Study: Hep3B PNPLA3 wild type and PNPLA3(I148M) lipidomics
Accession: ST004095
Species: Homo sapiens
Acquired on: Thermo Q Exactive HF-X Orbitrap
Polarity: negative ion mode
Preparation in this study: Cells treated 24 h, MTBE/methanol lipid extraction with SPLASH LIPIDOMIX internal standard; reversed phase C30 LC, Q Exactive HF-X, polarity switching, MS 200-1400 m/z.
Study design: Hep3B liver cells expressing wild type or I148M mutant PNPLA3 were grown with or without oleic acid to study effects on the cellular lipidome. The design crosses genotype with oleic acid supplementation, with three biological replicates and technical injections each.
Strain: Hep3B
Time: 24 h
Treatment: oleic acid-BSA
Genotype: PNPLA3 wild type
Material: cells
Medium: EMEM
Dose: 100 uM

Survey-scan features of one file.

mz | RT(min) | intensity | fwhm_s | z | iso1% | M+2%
210.8837 | 0.72 | 1.0e5 | 29 | - | - | -
212.8815 | 0.75 | 7.3e4 | 30 | - | - | -
384.9353 | 0.86 | 4.0e5 | 5 | 1 | 7 | -
306.9190 | 0.86 | 1.3e5 | 4 | - | - | -
238.9315 | 0.86 | 1.1e5 | 4 | - | - | -
231.9918 | 0.86 | 9.3e4 | 5 | 1 | 12 | -
510.8812 | 0.86 | 7.9e4 | 4 | - | - | -
374.9063 | 0.86 | 7.2e4 | 4 | - | - | -
442.8939 | 0.86 | 6.8e4 | 4 | - | - | -
217.9761 | 0.86 | 6.7e4 | 6 | - | - | -
578.8687 | 0.86 | 5.8e4 | 7 | - | - | -
646.8567 | 0.86 | 4.7e4 | 7 | - | - | -
240.9285 | 0.86 | 4.4e4 | 5 | - | - | -
452.9226 | 0.88 | 2.3e5 | 6 | - | - | -
520.9100 | 0.88 | 1.9e5 | 6 | - | - | -
242.9433 | 0.88 | 1.7e5 | 13 | 1 | 7 | -
588.8976 | 0.88 | 1.5e5 | 7 | 1 | 12 | -
226.9657 | 0.88 | 1.2e5 | 6 | 1 | 14 | 13
310.9309 | 0.88 | 8.7e4 | 9 | - | - | -
264.9343 | 0.88 | 7.4e4 | 4 | - | - | -
202.9284 | 0.88 | 6.8e4 | 5 | - | - | -
369.0439 | 0.88 | 6.4e4 | 8 | 1 | 20 | -
332.9218 | 0.88 | 5.6e4 | 4 | - | - | -
312.0950 | 0.88 | 5.5e4 | 12 | - | - | -
294.9532 | 0.88 | 5.4e4 | 6 | - | - | -
400.9093 | 0.88 | 4.6e4 | 4 | - | - | -
214.0481 | 0.88 | 4.3e4 | 6 | - | - | -
656.8852 | 0.89 | 1.0e5 | 7 | 1 | 16 | -
724.8729 | 0.89 | 7.2e4 | 7 | - | - | -
792.8603 | 0.89 | 6.6e4 | 6 | - | - | -
248.9021 | 0.91 | 1.4e5 | 8 | 1 | 9 | 11
239.0921 | 0.92 | 4.8e4 | 8 | - | - | -
227.0710 | 0.94 | 3.8e5 | 6 | 1 | 17 | -
333.1132 | 0.94 | 1.2e5 | 8 | 1 | 26 | -
351.1238 | 0.94 | 8.9e4 | 5 | 1 | 22 | -
220.8771 | 0.94 | 6.8e4 | 9 | - | - | -
219.8782 | 0.94 | 6.2e4 | 9 | - | - | -
304.1093 | 0.94 | 5.7e4 | 5 | - | - | -
335.1289 | 0.94 | 5.3e4 | 6 | 1 | 22 | -
216.8792 | 0.94 | 5.1e4 | 9 | - | - | -
257.0819 | 0.94 | 4.4e4 | 6 | 1 | 25 | -
224.8799 | 0.94 | 4.2e4 | 9 | - | - | -
411.1601 | 0.95 | 2.8e5 | 9 | 1 | 38 | -
447.1343 | 0.95 | 2.3e5 | 6 | 1 | 18 | 13
517.2020 | 0.95 | 1.6e5 | 7 | 1 | 34 | -
543.0729 | 0.95 | 1.5e5 | 6 | 1 | 31 | -
222.8778 | 0.95 | 9.6e4 | 10 | - | - | -
623.2443 | 0.95 | 7.4e4 | 8 | 1 | 42 | -
525.1530 | 0.95 | 6.9e4 | 9 | - | - | -
439.1552 | 0.95 | 4.7e4 | 8 | 1 | 46 | -
205.0135 | 0.95 | 4.5e4 | 4 | - | - | -
242.1759 | 0.97 | 2.5e5 | 6 | 1 | 11 | -
211.0972 | 0.97 | 1.1e5 | 6 | 1 | 12 | -
419.1112 | 0.97 | 1.1e5 | 9 | 1 | 26 | -
922.4809 | 0.97 | 8.1e4 | 10 | 1 | 53 | 15
285.0769 | 1.00 | 3.1e5 | 8 | 1 | 18 | -
758.0464 | 1.00 | 4.2e4 | 4 | 1 | 37 | -
295.1550 | 1.02 | 1.1e5 | 8 | - | - | -
329.2334 | 1.02 | 4.3e4 | 12 | - | - | -
226.8008 | 1.08 | 4.2e4 | 16 | - | - | -
423.1637 | 1.09 | 1.0e5 | 8 | 1 | 22 | -
224.8031 | 1.11 | 6.1e4 | 13 | - | - | -
210.8836 | 1.14 | 2.5e5 | 13 | - | - | -
212.8814 | 1.14 | 1.6e5 | 14 | - | - | -
297.1529 | 1.16 | 2.2e5 | 7 | 1 | 17 | -
271.0159 | 1.16 | 8.5e4 | 14 | - | - | -
221.1545 | 1.16 | 5.0e4 | 11 | - | - | -
293.1759 | 1.17 | 3.9e5 | 9 | 1 | 19 | -
239.1286 | 1.17 | 2.1e5 | 8 | 1 | 18 | -
236.1051 | 1.17 | 8.3e4 | 9 | - | - | -
236.1415 | 1.19 | 6.8e4 | 8 | - | - | -
242.0820 | 1.21 | 1.8e5 | 8 | 1 | 18 | -
376.0676 | 1.21 | 4.5e4 | 104 | - | - | -
387.2865 | 1.22 | 1.8e5 | 8 | 1 | 21 | -
308.0751 | 1.25 | 9.8e4 | 9 | 1 | 20 | -
293.1395 | 1.32 | 9.5e4 | 10 | - | - | -
353.2003 | 1.33 | 2.4e5 | 8 | 1 | 19 | -
388.1554 | 1.33 | 2.1e5 | 12 | 1 | 30 | -
502.1485 | 1.35 | 1.1e5 | 12 | 1 | 33 | -
397.2264 | 1.38 | 1.2e5 | 9 | - | - | -
280.1554 | 1.40 | 8.1e4 | 9 | 1 | 20 | -
441.2526 | 1.41 | 6.2e4 | 10 | - | - | -
325.1842 | 1.46 | 3.5e5 | 16 | 1 | 22 | 5
233.1544 | 1.51 | 7.2e4 | 10 | 1 | 12 | -
498.2626 | 1.56 | 9.1e4 | 7 | 1 | 35 | -
555.2727 | 1.59 | 3.5e5 | 7 | 1 | 33 | 6
315.2538 | 1.59 | 7.1e4 | 17 | 1 | 21 | -
481.2574 | 1.59 | 5.2e4 | 8 | 1 | 27 | -
221.1544 | 1.59 | 4.7e4 | 11 | - | - | -
353.2004 | 1.62 | 3.6e5 | 7 | 1 | 18 | 5
415.3177 | 1.62 | 5.3e4 | 10 | 1 | 25 | -
397.2264 | 1.70 | 1.8e5 | 7 | 1 | 19 | -
512.2993 | 1.73 | 1.6e5 | 9 | 1 | 27 | 4
441.2526 | 1.73 | 1.1e5 | 6 | 1 | 21 | -
391.2854 | 1.75 | 1.2e5 | 12 | 1 | 30 | -
437.2906 | 1.75 | 4.9e4 | 7 | 1 | 28 | -
339.1998 | 1.76 | 1.8e5 | 24 | 1 | 22 | 5
424.2470 | 1.76 | 5.9e4 | 5 | - | - | -
485.2788 | 1.76 | 5.8e4 | 6 | - | - | -
612.3307 | 1.78 | 7.6e4 | 10 | 1 | 33 | 8
524.2782 | 1.81 | 3.5e5 | 7 | 1 | 30 | 6
250.1446 | 1.84 | 1.3e5 | 11 | 1 | 17 | -
588.3307 | 1.86 | 1.5e5 | 14 | 1 | 35 | -
478.2941 | 1.89 | 5.9e4 | 11 | - | - | -
450.2625 | 1.91 | 1.1e5 | 9 | 1 | 26 | -
564.3305 | 1.92 | 1.0e5 | 18 | 1 | 39 | 11
552.2733 | 1.92 | 5.1e4 | 6 | 1 | 25 | -
476.2780 | 1.95 | 9.7e4 | 6 | 1 | 27 | -
526.2935 | 2.00 | 4.7e4 | 7 | 1 | 34 | -
378.1533 | 2.05 | 8.5e4 | 17 | - | - | -
264.1605 | 2.06 | 2.8e5 | 18 | 1 | 19 | -
483.2728 | 2.06 | 1.3e5 | 7 | 1 | 27 | -
526.3149 | 2.09 | 1.7e5 | 8 | 1 | 25 | 4
337.2054 | 2.12 | 1.9e5 | 6 | 1 | 17 | -
502.2939 | 2.20 | 4.3e4 | 9 | 1 | 31 | -
552.3306 | 2.22 | 6.4e4 | 11 | 1 | 36 | -
590.3465 | 2.33 | 6.0e4 | 19 | 1 | 32 | -
381.2317 | 2.34 | 1.2e5 | 7 | 1 | 18 | -
492.3543 | 2.40 | 4.7e4 | 5 | 1 | 29 | -
473.2824 | 2.45 | 2.4e5 | 6 | 1 | 34 | -
425.2578 | 2.48 | 7.0e4 | 6 | 1 | 27 | -
210.9687 | 2.49 | 6.1e4 | 114 | - | - | -
297.0590 | 2.51 | 4.9e4 | 51 | - | - | -
670.2888 | 2.54 | 7.2e4 | 6 | - | - | -
540.5605 | 2.54 | 6.7e4 | 6 | - | - | -
1035.6628 | 2.56 | 7.3e4 | 6 | - | - | -
242.9944 | 2.56 | 4.9e4 | 7 | - | - | -
536.6886 | 2.56 | 4.4e4 | 11 | - | - | -
608.3179 | 2.57 | 2.4e5 | 9 | 1 | 34 | -
676.3053 | 2.57 | 5.8e4 | 10 | - | - | -
227.9816 | 2.57 | 5.4e4 | 11 | - | - | -
212.9645 | 2.57 | 4.2e4 | 34 | - | - | -
255.2328 | 2.59 | 9.9e4 | 12 | - | - | -
540.2823 | 2.59 | 9.5e4 | 10 | - | - | -
299.9189 | 2.60 | 2.0e5 | 23 | 1 | 17 | -
520.2654 | 2.60 | 8.9e4 | 6 | - | - | -
348.9540 | 2.60 | 4.7e4 | 25 | - | - | -
321.2104 | 2.62 | 1.7e5 | 7 | - | - | -
515.2625 | 2.62 | 1.2e5 | 12 | - | - | -
447.2750 | 2.63 | 8.8e4 | 7 | - | - | -
207.0882 | 2.63 | 6.0e4 | 23 | - | - | -
368.9612 | 2.63 | 4.3e4 | 25 | - | - | -
407.1686 | 2.65 | 6.1e4 | 18 | - | - | -
271.0159 | 2.66 | 2.3e5 | 31 | - | - | -
373.2594 | 2.66 | 6.2e4 | 11 | - | - | -
777.3523 | 2.66 | 4.6e4 | 12 | - | - | -
264.9343 | 2.66 | 4.5e4 | 25 | - | - | -
214.4075 | 2.68 | 1.1e5 | 18 | - | - | -
441.2467 | 2.68 | 9.7e4 | 16 | - | - | -
709.3657 | 2.68 | 6.8e4 | 9 | - | - | -
635.3364 | 2.68 | 5.3e4 | 6 | - | - | -
703.3487 | 2.68 | 5.0e4 | 11 | - | - | -
275.0762 | 2.69 | 9.3e4 | 44 | - | - | -
573.1435 | 2.69 | 5.8e4 | 5 | - | - | -
401.0825 | 2.69 | 5.5e4 | 29 | - | - | -
302.8305 | 2.69 | 4.2e4 | 19 | - | - | -
641.3775 | 2.71 | 2.6e5 | 10 | 1 | 30 | -
288.2926 | 2.71 | 6.3e4 | 7 | - | - | -
311.2227 | 2.71 | 4.6e4 | 20 | - | - | -
512.3625 | 2.72 | 8.2e4 | 10 | - | - | -
256.9549 | 2.72 | 5.8e4 | 27 | - | - | -
280.0550 | 2.72 | 4.4e4 | 57 | - | - | -
430.0688 | 2.72 | 4.4e4 | 16 | - | - | -
212.9787 | 2.74 | 2.8e5 | 28 | - | - | -
553.3251 | 2.74 | 1.1e5 | 7 | 1 | 49 | -
634.3339 | 2.74 | 8.2e4 | 11 | - | - | -
281.2487 | 2.74 | 6.0e4 | 9 | - | - | -
1006.6862 | 2.74 | 5.8e4 | 5 | - | - | -
204.9564 | 2.74 | 4.8e4 | 22 | - | - | -
215.1285 | 2.74 | 4.3e4 | 7 | - | - | -
232.9863 | 2.75 | 2.5e5 | 26 | - | - | -
423.2751 | 2.75 | 9.4e4 | 14 | - | - | -
214.4109 | 2.75 | 5.3e4 | 5 | - | - | -
546.2815 | 2.77 | 1.1e5 | 7 | - | - | -
492.2660 | 2.77 | 6.3e4 | 14 | - | - | -
387.1029 | 2.77 | 4.9e4 | 4 | - | - | -
344.9789 | 2.77 | 4.9e4 | 27 | - | - | -
384.9352 | 2.79 | 1.1e5 | 25 | - | - | -
243.1600 | 2.79 | 4.4e4 | 9 | - | - | -
491.2624 | 2.82 | 2.0e5 | 12 | - | - | -
480.3106 | 2.86 | 5.6e4 | 9 | - | - | -
271.2279 | 2.88 | 5.7e4 | 9 | - | - | -
681.2967 | 2.88 | 4.5e4 | 8 | 1 | 36 | -
301.2172 | 2.93 | 4.7e4 | 10 | - | - | -
339.2327 | 2.94 | 6.5e4 | 12 | 1 | 24 | -
467.2625 | 2.96 | 4.2e4 | 14 | 1 | 24 | -
524.3358 | 3.02 | 1.7e5 | 14 | 1 | 30 | -
436.2832 | 3.07 | 1.4e5 | 8 | 1 | 27 | -
599.3203 | 3.09 | 2.4e5 | 6 | 1 | 29 | 7
526.3515 | 3.13 | 1.6e5 | 13 | 1 | 28 | -
438.2990 | 3.17 | 7.1e4 | 8 | 1 | 25 | -
494.3253 | 3.18 | 5.9e4 | 12 | 1 | 25 | -
466.2937 | 3.23 | 1.9e5 | 8 | 1 | 26 | 4
271.2280 | 3.23 | 1.2e5 | 8 | 1 | 18 | -
537.3198 | 3.23 | 5.0e4 | 8 | 1 | 29 | -
580.3622 | 3.27 | 5.3e4 | 13 | - | - | -
552.3673 | 3.31 | 4.9e4 | 15 | 1 | 34 | -
327.2330 | 3.44 | 9.8e4 | 11 | 1 | 24 | -
297.2434 | 3.48 | 5.4e4 | 10 | - | - | -
212.9105 | 3.52 | 6.2e4 | 31 | - | - | -
353.1427 | 3.60 | 6.7e4 | 11 | 1 | 33 | -
348.9541 | 3.60 | 4.4e4 | 22 | - | - | -
316.9477 | 3.68 | 6.7e4 | 19 | - | - | -
514.8929 | 3.71 | 4.3e4 | 36 | - | - | -
384.9352 | 3.74 | 3.1e5 | 22 | 1 | 8 | -
253.2171 | 3.74 | 1.5e5 | 12 | - | - | -
446.9056 | 3.74 | 5.4e4 | 28 | - | - | -
271.0159 | 3.75 | 2.0e5 | 26 | - | - | -
303.2329 | 3.75 | 1.8e5 | 11 | 1 | 26 | -
368.9614 | 3.75 | 8.5e4 | 20 | - | - | -
375.2752 | 3.79 | 1.1e5 | 9 | 1 | 26 | -
443.2625 | 3.79 | 7.7e4 | 15 | - | - | -
694.4304 | 3.85 | 1.5e5 | 25 | 1 | 39 | -
745.6106 | 3.86 | 4.6e4 | 5 | - | - | -
720.4462 | 3.88 | 1.3e5 | 21 | 1 | 45 | -
407.1686 | 3.89 | 5.3e4 | 12 | - | - | -
632.3931 | 3.91 | 7.1e4 | 9 | - | - | -
568.1036 | 3.91 | 5.5e4 | 5 | - | - | -
212.9788 | 3.92 | 3.9e5 | 35 | - | - | -
221.1543 | 3.92 | 6.4e4 | 13 | - | - | -
568.6154 | 3.92 | 5.8e4 | 5 | - | - | -
772.3245 | 3.94 | 6.3e4 | 13 | - | - | -
250.9646 | 3.94 | 5.1e4 | 24 | - | - | -
834.2939 | 3.94 | 4.5e4 | 11 | - | - | -
1091.7254 | 3.95 | 1.1e5 | 8 | 1 | 57 | -
344.9790 | 3.95 | 5.6e4 | 32 | - | - | -
207.9307 | 3.95 | 5.2e4 | 89 | - | - | -
315.2539 | 3.95 | 4.6e4 | 15 | - | - | -
299.2590 | 3.95 | 4.4e4 | 13 | - | - | -
473.2822 | 3.97 | 1.4e5 | 12 | - | - | -
264.9343 | 3.97 | 7.6e4 | 31 | - | - | -
285.2069 | 3.97 | 4.9e4 | 14 | - | - | -
766.3068 | 3.97 | 4.9e4 | 13 | - | - | -
572.3324 | 3.97 | 4.6e4 | 11 | - | - | -
636.3495 | 3.98 | 3.8e5 | 12 | 1 | 29 | -
329.2486 | 3.98 | 1.3e5 | 5 | - | - | -
698.3200 | 3.98 | 1.1e5 | 7 | - | - | -
214.4031 | 3.98 | 7.8e4 | 9 | - | - | -
239.0921 | 3.98 | 7.3e4 | 10 | - | - | -
455.3187 | 3.98 | 7.0e4 | 12 | - | - | -
564.4322 | 3.98 | 6.3e4 | 10 | - | - | -
302.8285 | 3.98 | 4.9e4 | 13 | - | - | -
236.1051 | 3.98 | 4.6e4 | 16 | - | - | -
568.5987 | 3.98 | 4.5e4 | 6 | - | - | -
293.1757 | 4.00 | 2.6e5 | 14 | 1 | 15 | -
391.2621 | 4.00 | 1.8e5 | 8 | - | - | -
704.3370 | 4.00 | 1.2e5 | 10 | 1 | 29 | -
1003.6722 | 4.00 | 1.1e5 | 5 | 1 | 48 | -
214.4078 | 4.00 | 1.0e5 | 15 | - | - | -
283.2644 | 4.00 | 9.7e4 | 13 | - | - | -
393.2590 | 4.00 | 7.8e4 | 7 | - | - | -
481.3310 | 4.00 | 6.2e4 | 12 | - | - | -
840.3118 | 4.00 | 6.1e4 | 7 | - | - | -
239.1286 | 4.00 | 4.2e4 | 15 | - | - | -
719.5641 | 4.01 | 3.4e5 | 5 | 1 | 53 | -
429.2824 | 4.01 | 2.1e5 | 9 | 1 | 30 | -
548.2970 | 4.01 | 2.1e5 | 6 | 1 | 29 | -
455.2820 | 4.01 | 2.0e5 | 8 | 1 | 27 | -
474.2858 | 4.01 | 6.1e4 | 5 | - | - | -
428.2862 | 4.01 | 5.8e4 | 11 | - | - | -
418.2810 | 4.01 | 5.7e4 | 9 | - | - | -
215.1285 | 4.01 | 5.7e4 | 7 | - | - | -
500.2077 | 4.01 | 5.6e4 | 13 | - | - | -
534.3564 | 4.01 | 5.4e4 | 11 | - | - | -
616.2836 | 4.01 | 5.3e4 | 8 | - | - | -
265.1477 | 4.01 | 4.8e4 | 16 | - | - | -
231.9854 | 4.01 | 4.8e4 | 29 | - | - | -
454.2854 | 4.01 | 4.7e4 | 5 | - | - | -
568.6211 | 4.01 | 4.4e4 | 6 | - | - | -
279.2328 | 4.03 | 1.5e5 | 6 | - | - | -
513.2851 | 4.03 | 7.5e4 | 14 | - | - | -
610.2670 | 4.03 | 6.6e4 | 5 | - | - | -
207.0883 | 4.03 | 6.2e4 | 32 | - | - | -
262.0747 | 4.03 | 6.0e4 | 18 | - | - | -
486.9964 | 4.04 | 6.2e4 | 16 | - | - | -
480.2692 | 4.04 | 4.7e4 | 7 | - | - | -
311.2228 | 4.04 | 4.5e4 | 18 | - | - | -
407.1684 | 4.04 | 4.4e4 | 5 | - | - | -
348.9540 | 4.07 | 5.7e4 | 15 | - | - | -
430.0688 | 4.07 | 4.4e4 | 4 | - | - | -
271.0159 | 4.09 | 2.2e5 | 15 | - | - | -
299.9190 | 4.09 | 1.1e5 | 14 | - | - | -
828.4059 | 4.26 | 9.5e4 | 14 | 1 | 43 | 15
582.3778 | 4.50 | 7.0e4 | 15 | 1 | 43 | -
300.0965 | 4.71 | 1.8e5 | 72 | - | - | -
552.3672 | 4.71 | 9.4e4 | 16 | 1 | 28 | -
464.3145 | 4.76 | 2.3e5 | 9 | 1 | 23 | -
228.9054 | 4.79 | 5.3e4 | 41 | - | - | -
210.9688 | 4.87 | 5.1e4 | 65 | - | - | -
554.3828 | 4.90 | 9.8e4 | 17 | 1 | 33 | -
222.8779 | 4.90 | 4.6e4 | 67 | - | - | -
582.3777 | 4.91 | 1.7e5 | 15 | 1 | 34 | 8
299.2591 | 4.91 | 8.1e4 | 8 | 1 | 20 | -
466.3304 | 4.91 | 7.1e4 | 10 | 1 | 24 | -
494.3253 | 4.97 | 4.5e4 | 7 | 1 | 38 | -
635.4166 | 5.11 | 9.9e4 | 7 | 1 | 36 | -
400.1557 | 5.19 | 4.6e4 | 12 | - | - | -
239.1287 | 5.23 | 4.2e4 | 10 | - | - | -
255.2327 | 5.25 | 3.2e5 | 6 | 1 | 15 | -
355.1583 | 5.25 | 1.0e5 | 13 | 1 | 36 | -
371.1528 | 5.25 | 5.4e4 | 4 | - | - | -
301.2382 | 5.25 | 5.0e4 | 7 | - | - | -
262.0747 | 5.26 | 4.6e4 | 21 | - | - | -
207.0882 | 5.28 | 7.2e4 | 17 | - | - | -
758.5878 | 5.28 | 6.2e4 | 17 | - | - | -
280.9830 | 5.28 | 5.6e4 | 15 | - | - | -
229.1442 | 5.28 | 4.7e4 | 17 | - | - | -
333.0952 | 5.28 | 4.3e4 | 15 | - | - | -
860.5902 | 5.29 | 3.9e5 | 17 | - | - | -
811.5823 | 5.29 | 2.1e5 | 19 | 1 | 56 | -
452.9226 | 5.29 | 1.4e5 | 16 | - | - | -
368.9614 | 5.29 | 1.3e5 | 25 | - | - | -
829.5925 | 5.29 | 8.8e4 | 16 | - | - | -
766.6197 | 5.29 | 5.6e4 | 16 | 1 | 74 | -
248.8901 | 5.29 | 4.6e4 | 16 | - | - | -
249.9635 | 5.31 | 3.9e5 | 19 | - | - | -
221.1544 | 5.31 | 8.7e4 | 16 | - | - | -
409.3111 | 5.31 | 7.6e4 | 18 | - | - | -
533.1435 | 5.31 | 6.8e4 | 14 | - | - | -
329.2333 | 5.31 | 6.2e4 | 16 | - | - | -
316.9476 | 5.32 | 4.0e5 | 16 | - | - | -
248.9449 | 5.32 | 6.3e4 | 7 | - | - | -
692.8550 | 5.32 | 4.8e4 | 8 | - | - | -
243.1599 | 5.32 | 4.3e4 | 14 | - | - | -
473.2824 | 5.34 | 2.0e5 | 16 | - | - | -
400.9091 | 5.34 | 6.7e4 | 11 | - | - | -
517.1482 | 5.34 | 6.4e4 | 13 | - | - | -
791.6135 | 5.34 | 4.8e4 | 23 | - | - | -
462.3222 | 5.34 | 4.5e4 | 12 | - | - | -
396.8911 | 5.34 | 4.3e4 | 14 | - | - | -
372.9013 | 5.35 | 1.2e5 | 14 | - | - | -
840.6212 | 5.35 | 9.3e4 | 17 | - | - | -
550.8640 | 5.35 | 7.0e4 | 15 | - | - | -
203.0596 | 5.35 | 5.6e4 | 17 | - | - | -
319.1158 | 5.35 | 5.6e4 | 10 | - | - | -
302.8286 | 5.35 | 5.3e4 | 15 | - | - | -
628.8751 | 5.35 | 5.0e4 | 9 | - | - | -
315.2539 | 5.35 | 4.7e4 | 18 | - | - | -
656.8856 | 5.35 | 4.4e4 | 15 | - | - | -
242.9432 | 5.37 | 2.3e5 | 16 | - | - | -
440.8886 | 5.37 | 1.6e5 | 13 | - | - | -
300.9746 | 5.37 | 1.1e5 | 17 | - | - | -
212.8813 | 5.37 | 7.4e4 | 26 | - | - | -
588.8977 | 5.37 | 7.3e4 | 16 | - | - | -
560.8870 | 5.37 | 6.9e4 | 10 | - | - | -
598.8547 | 5.37 | 5.1e4 | 16 | - | - | -
486.9967 | 5.37 | 4.7e4 | 22 | - | - | -
350.2397 | 5.37 | 4.6e4 | 5 | - | - | -
212.9788 | 5.39 | 3.4e5 | 41 | - | - | -
239.0922 | 5.39 | 6.8e4 | 16 | - | - | -
344.9790 | 5.39 | 6.7e4 | 20 | - | - | -
311.2228 | 5.39 | 5.5e4 | 18 | - | - | -
482.8763 | 5.39 | 5.4e4 | 17 | - | - | -
242.9945 | 5.39 | 5.1e4 | 10 | - | - | -
231.9853 | 5.39 | 5.1e4 | 15 | - | - | -
248.9726 | 5.40 | 2.4e5 | 85 | - | - | -
348.9539 | 5.40 | 1.0e5 | 14 | - | - | -
474.2859 | 5.40 | 6.8e4 | 16 | - | - | -
462.8794 | 5.40 | 6.7e4 | 15 | - | - | -
644.8508 | 5.40 | 6.5e4 | 15 | - | - | -
556.8805 | 5.40 | 6.3e4 | 16 | - | - | -
211.0972 | 5.40 | 5.6e4 | 14 | - | - | -
602.8754 | 5.40 | 4.4e4 | 15 | - | - | -
468.8966 | 5.40 | 4.4e4 | 16 | - | - | -
248.8862 | 5.40 | 4.2e4 | 8 | - | - | -
271.0160 | 5.42 | 3.7e5 | 18 | - | - | -
293.1758 | 5.42 | 3.7e5 | 16 | 1 | 15 | -
514.8929 | 5.42 | 2.1e5 | 15 | - | - | -
299.9190 | 5.42 | 1.9e5 | 7 | - | - | -
349.2360 | 5.42 | 1.9e5 | 12 | - | - | -
304.9140 | 5.42 | 1.8e5 | 13 | - | - | -
715.6130 | 5.42 | 1.8e5 | 7 | 1 | 54 | 35
508.8757 | 5.42 | 1.5e5 | 13 | - | - | -
417.2233 | 5.42 | 1.5e5 | 11 | - | - | -
459.1289 | 5.42 | 1.1e5 | 5 | - | - | -
498.9185 | 5.42 | 9.6e4 | 8 | - | - | -
492.8993 | 5.42 | 9.0e4 | 13 | - | - | -
618.8513 | 5.42 | 8.1e4 | 14 | - | - | -
411.2064 | 5.42 | 7.9e4 | 6 | - | - | -
236.1051 | 5.42 | 7.5e4 | 16 | - | - | -
430.9299 | 5.42 | 7.1e4 | 11 | - | - | -
566.9058 | 5.42 | 6.6e4 | 5 | - | - | -
457.1284 | 5.42 | 6.5e4 | 7 | - | - | -
366.2258 | 5.42 | 6.4e4 | 13 | - | - | -
781.5298 | 5.42 | 6.2e4 | 12 | - | - | -
379.1792 | 5.42 | 6.2e4 | 10 | - | - | -
779.5298 | 5.42 | 5.6e4 | 12 | - | - | -
395.2415 | 5.42 | 5.4e4 | 11 | - | - | -
204.9701 | 5.42 | 5.4e4 | 16 | - | - | -
527.3377 | 5.42 | 5.3e4 | 13 | - | - | -
407.1686 | 5.42 | 4.8e4 | 26 | - | - | -
285.1167 | 5.42 | 4.8e4 | 9 | - | - | -
280.9666 | 5.42 | 4.5e4 | 11 | - | - | -
397.1686 | 5.43 | 4.1e5 | 11 | 1 | 28 | -
231.9314 | 5.43 | 2.8e5 | 15 | - | - | -
339.1997 | 5.43 | 2.6e5 | 16 | 1 | 23 | -
297.1529 | 5.43 | 2.5e5 | 12 | 1 | 19 | -
357.2798 | 5.43 | 2.4e5 | 8 | 1 | 31 | -
743.5945 | 5.43 | 2.4e5 | 15 | 1 | 54 | -
481.3321 | 5.43 | 2.3e5 | 16 | 1 | 36 | -
